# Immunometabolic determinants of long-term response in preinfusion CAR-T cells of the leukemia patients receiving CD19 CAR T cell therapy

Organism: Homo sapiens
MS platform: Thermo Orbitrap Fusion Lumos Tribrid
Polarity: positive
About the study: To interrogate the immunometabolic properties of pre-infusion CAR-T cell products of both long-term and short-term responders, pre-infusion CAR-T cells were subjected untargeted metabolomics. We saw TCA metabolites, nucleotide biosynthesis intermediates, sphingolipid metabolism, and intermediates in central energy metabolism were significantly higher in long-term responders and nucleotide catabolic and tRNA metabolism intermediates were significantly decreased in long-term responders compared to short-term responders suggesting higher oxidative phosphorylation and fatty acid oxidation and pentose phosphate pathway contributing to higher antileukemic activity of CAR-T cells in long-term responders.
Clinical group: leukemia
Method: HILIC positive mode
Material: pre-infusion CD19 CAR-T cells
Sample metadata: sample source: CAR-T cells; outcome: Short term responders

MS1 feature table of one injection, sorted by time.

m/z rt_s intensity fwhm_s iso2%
164.101 129 1.5e5 19 -
208.119 129 1.2e5 4 -
82.053 129 9.8e4 7 -
151.098 130 6.6e5 4 -
149.082 130 6.5e5 7 -
161.082 130 5.9e5 11 -
190.109 130 4.5e5 5 -
137.082 130 4.4e5 13 -
178.109 130 4.2e5 2 -
175.098 130 3.6e5 8 -
176.093 130 3.6e5 7 -
177.113 130 3.5e5 7 -
188.093 130 3.5e5 7 -
204.124 130 3.3e5 11 -
121.063 130 3.0e5 9 -
243.135 130 2.9e5 42 -
200.093 130 2.5e5 12 -
217.120 130 2.5e5 7 -
231.135 130 2.4e5 11 -
256.130 130 2.3e5 9 -
214.108 130 2.1e5 5 -
179.129 130 2.0e5 6 -
181.108 130 2.0e5 13 -
183.088 130 1.9e5 9 -
162.103 130 1.8e5 14 -
121.076 130 1.7e5 18 -
164.118 130 1.6e5 24 -
206.140 130 1.6e5 4 -
241.119 130 1.5e5 48 -
230.140 130 1.4e5 2 -
164.093 130 1.4e5 4 -
203.104 130 1.4e5 5 -
152.118 130 1.3e5 7 -
228.124 130 1.3e5 30 -
209.117 130 1.1e5 59 -
123.117 130 1.8e5 124 -
122.099 130 1.3e5 3 -
113.107 131 8.7e5 2 -
212.991 131 1.3e5 83 -
208.155 132 1.2e5 26 -
361.366 132 9.9e4 13 -
113.107 132 8.4e5 7 -
165.991 132 7.5e5 177 -
123.080 132 5.2e5 3 -
196.995 132 1.2e5 50 -
156.102 132 1.1e5 7 -
340.284 132 9.9e4 8 -
137.046 132 9.8e4 22 -
332.331 133 1.1e6 14 -
115.087 133 9.7e5 18 -
114.091 133 9.1e5 12 -
117.102 133 1.6e5 92 -
171.113 133 1.1e5 61 -
242.175 133 9.6e4 71 -
119.068 134 1.1e5 25 -
125.096 134 1.0e5 53 -
111.080 135 1.8e5 8 -
386.124 135 1.0e5 17 -
352.142 135 1.1e5 44 -
167.986 136 3.1e5 173 -
189.123 136 1.0e5 11 -
256.131 136 1.1e5 4 -
380.264 136 1.0e5 76 -
130.086 137 4.1e5 30 -
172.097 137 1.1e5 17 -
138.091 137 8.1e5 20 -
288.253 137 6.0e5 197 -
152.071 137 2.9e5 92 -
230.175 137 1.8e5 82 -
122.101 137 1.5e5 6 -
227.009 137 1.4e5 57 -
361.961 137 1.2e5 62 -
103.050 137 1.2e5 5 -
238.144 137 1.1e5 58 -
300.202 137 9.7e4 80 -
123.080 138 7.8e5 5 -
338.342 138 3.9e5 70 -
168.982 138 2.8e5 89 -
276.196 138 2.1e5 78 -
227.212 138 1.6e5 89 -
186.113 138 1.6e5 47 -
216.124 138 1.4e5 7 -
139.087 138 1.4e5 18 -
220.133 138 1.3e5 40 -
228.124 138 1.3e5 10 -
209.154 138 1.3e5 23 -
705.583 138 1.2e5 48 -
253.119 138 1.1e5 74 -
376.233 138 1.0e5 16 -
162.103 138 1.0e5 10 -
223.133 138 1.0e5 9 -
664.457 138 9.7e4 30 -
161.082 138 4.1e5 3 -
111.080 139 1.5e5 5 -
165.091 139 1.3e5 107 -
272.095 139 9.7e4 28 -
113.107 140 8.5e5 5 -
163.098 141 8.5e5 3 -
100.063 141 1.5e5 5 -
721.506 141 1.1e5 8 -
151.123 141 1.0e5 26 -
149.082 142 5.1e5 3 -
217.120 142 2.3e5 3 -
188.093 142 2.0e5 4 -
126.103 143 1.2e6 2 -
111.092 143 1.0e6 3 -
151.098 143 8.5e5 3 -
153.114 143 6.8e5 3 -
109.076 143 5.2e5 4 -
368.352 143 5.0e5 17 -
165.113 143 4.9e5 4 -
190.109 143 4.2e5 4 -
192.124 143 3.9e5 4 -
178.109 143 3.5e5 4 -
128.118 143 2.8e5 2 -
176.093 143 2.3e5 10 -
168.113 143 1.0e5 8 -
470.259 144 1.3e5 19 -
122.100 144 1.2e5 5 -
227.184 144 1.1e5 9 -
161.092 144 1.3e5 35 -
113.046 146 1.3e5 82 -
155.107 146 1.3e5 36 -
115.075 146 2.3e5 51 -
199.180 146 1.1e5 27 -
213.148 146 1.0e5 2 -
414.990 146 1.0e5 33 -
269.138 146 1.0e5 28 -
114.055 146 9.8e4 41 -
113.107 147 7.8e5 5 -
161.082 147 7.2e5 3 -
179.093 147 5.5e5 6 -
137.082 147 4.4e5 3 -
96.068 147 4.2e5 3 -
148.087 147 4.1e5 3 -
138.066 147 3.6e5 4 -
125.084 147 3.3e5 7 -
121.064 147 3.1e5 7 -
175.098 147 3.0e5 18 -
134.071 147 2.9e5 9 -
108.056 147 2.9e5 3 -
120.056 147 2.5e5 6 -
150.103 147 2.2e5 3 -
189.113 147 2.0e5 11 -
181.108 147 1.9e5 8 -
183.088 147 1.8e5 12 -
220.119 147 1.7e5 8 -
162.103 147 1.6e5 7 -
149.096 147 1.6e5 12 -
121.076 147 1.2e5 8 -
197.103 147 1.2e5 8 -
79.042 147 1.1e5 14 -
139.095 147 1.0e5 54 -
76.039 147 3.8e5 9 -
142.061 147 1.2e5 9 -
214.988 147 1.1e5 14 -
126.055 148 1.1e5 21 -
167.998 148 9.7e4 40 -
298.097 148 5.4e5 37 -
342.337 148 3.8e5 16 -
97.065 148 3.3e5 3 -
124.076 148 3.2e5 103 -
366.336 148 1.7e5 15 -
87.044 148 1.1e5 31 -
302.306 148 1.0e5 14 -
214.180 148 1.0e5 21 -
314.306 148 9.7e4 13 -
113.107 149 8.4e5 6 -
123.055 149 7.6e5 94 -
170.081 149 7.2e5 35 -
288.290 149 3.5e5 19 -
111.080 149 1.8e5 19 -
339.184 149 1.5e5 11 -
250.094 149 1.2e5 20 -
402.988 149 1.1e5 7 -
340.321 149 1.6e5 14 -
211.997 149 1.2e5 14 -
256.130 149 1.0e5 6 -
95.060 150 8.3e5 3 -
136.087 150 6.2e5 8 -
161.082 150 5.0e5 7 -
149.082 150 4.4e5 4 -
100.063 150 3.5e5 4 -
167.093 150 3.0e5 8 -
96.056 150 2.9e5 5 -
84.056 150 2.1e5 17 -
164.101 150 1.6e5 8 -
82.052 150 1.3e5 8 -
223.119 151 1.2e5 7 -
215.104 151 1.2e5 6 -
156.077 151 1.2e5 3 -
114.091 151 8.5e5 4 -
244.155 151 1.3e5 120 -
355.063 151 1.3e5 28 -
169.986 151 1.0e5 11 -
72.081 152 1.4e5 71 -
122.071 152 9.9e5 4 -
112.087 152 4.8e5 19 -
126.103 152 3.7e5 8 -
182.092 152 1.6e5 32 -
